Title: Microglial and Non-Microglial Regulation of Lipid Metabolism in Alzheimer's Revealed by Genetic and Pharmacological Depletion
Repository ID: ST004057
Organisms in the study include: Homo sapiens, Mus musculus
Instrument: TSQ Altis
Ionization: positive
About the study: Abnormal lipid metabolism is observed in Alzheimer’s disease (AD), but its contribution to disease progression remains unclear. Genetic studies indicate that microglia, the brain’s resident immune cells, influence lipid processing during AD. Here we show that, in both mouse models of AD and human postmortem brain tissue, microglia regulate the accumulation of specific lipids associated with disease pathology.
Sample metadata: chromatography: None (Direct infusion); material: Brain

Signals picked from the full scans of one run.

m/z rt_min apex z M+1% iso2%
981.4 0.17 3.4e5 - - -
622.7 0.17 3.1e5 - - -
989.4 0.17 3.0e5 - - -
967.5 0.18 3.9e5 - - -
926.6 0.18 3.8e5 - - -
646.1 0.18 3.8e5 - - -
869.4 0.18 3.6e5 - - -
644.2 0.18 3.4e5 - - -
655.1 0.18 3.3e5 - - -
939.8 0.18 3.3e5 - - -
860.1 0.18 3.0e5 - - -
541.6 0.18 3.6e5 - - -
949.9 0.18 3.6e5 - - -
964.9 0.18 3.2e5 - - -
993.7 0.18 2.8e5 - - -
926.2 0.18 2.3e5 - - -
627.7 0.19 3.7e5 - - -
894.6 0.19 3.7e5 - - -
611.0 0.19 3.6e5 - - -
865.9 0.19 3.4e5 - - -
986.5 0.19 3.3e5 - - -
521.9 0.19 3.1e5 - - -
922.0 0.19 2.9e5 - - -
991.5 0.19 2.7e5 - - -
652.8 0.20 3.9e5 - - -
609.8 0.20 3.8e5 - - -
908.7 0.20 3.7e5 - - -
906.0 0.20 3.6e5 - - -
980.1 0.20 3.6e5 - - -
971.5 0.20 3.5e5 - - -
851.9 0.20 3.5e5 - - -
878.2 0.20 3.0e5 1 84 -
964.0 0.20 2.9e5 - - -
881.9 0.21 3.9e5 - - -
938.9 0.21 3.7e5 - - -
883.0 0.21 3.6e5 - - -
648.8 0.22 4.1e5 - - -
665.4 0.22 4.0e5 - - -
687.8 0.22 4.0e5 - - -
912.0 0.22 3.4e5 - - -
917.7 0.22 3.0e5 - - -
639.7 0.22 2.8e5 - - -
825.3 0.23 4.1e5 - - -
824.7 0.23 3.8e5 - - -
907.7 0.23 3.3e5 - - -
975.8 0.23 2.7e5 - - -
995.8 0.23 3.7e5 - - -
886.7 0.23 3.6e5 - - -
689.8 0.23 3.6e5 - - -
960.0 0.23 3.4e5 - - -
982.1 0.23 3.3e5 - - -
957.3 0.23 3.3e5 - - -
978.6 0.23 3.2e5 - - -
906.9 0.23 2.9e5 - - -
905.8 0.23 2.3e5 - - -
898.0 0.24 3.7e5 1 80 -
528.6 0.24 3.6e5 - - -
656.7 0.24 3.6e5 - - -
918.8 0.24 3.6e5 - - -
622.7 0.24 3.5e5 - - -
927.0 0.24 2.7e5 - - -
942.1 0.25 4.0e5 - - -
698.6 0.25 4.0e5 - - -
655.1 0.25 3.2e5 - - -
998.8 0.25 3.1e5 - - -
990.2 0.25 3.1e5 - - -
519.6 0.25 3.1e5 - - -
602.8 0.26 4.0e5 - - -
893.3 0.26 3.9e5 - - -
719.1 0.26 3.9e5 - - -
864.1 0.26 3.6e5 - - -
597.6 0.26 3.4e5 - - -
929.1 0.26 2.8e5 - - -
860.8 0.27 4.0e5 - - -
887.7 0.27 3.9e5 - - -
873.9 0.27 3.8e5 - - -
988.7 0.27 3.8e5 1 90 -
942.7 0.27 3.7e5 - - -
555.5 0.27 3.6e5 - - -
881.6 0.28 4.0e5 - - -
904.4 0.28 3.8e5 - - -
610.8 0.28 3.8e5 - - -
991.7 0.28 3.1e5 - - -
923.8 0.28 2.8e5 - - -
975.1 0.28 2.8e5 - - -
900.3 0.28 4.1e5 - - -
890.9 0.28 4.0e5 - - -
674.1 0.28 3.8e5 - - -
862.0 0.28 3.6e5 - - -
982.6 0.28 3.5e5 - - -
671.5 0.28 3.5e5 - - -
971.9 0.28 2.9e5 - - -
979.0 0.28 2.6e5 - - -
651.7 0.29 3.9e5 - - -
588.2 0.30 3.9e5 - - -
894.3 0.30 3.9e5 - - -
604.4 0.30 3.9e5 - - -
558.7 0.30 3.7e5 - - -
903.7 0.30 3.6e5 - - -
665.9 0.30 3.4e5 - - -
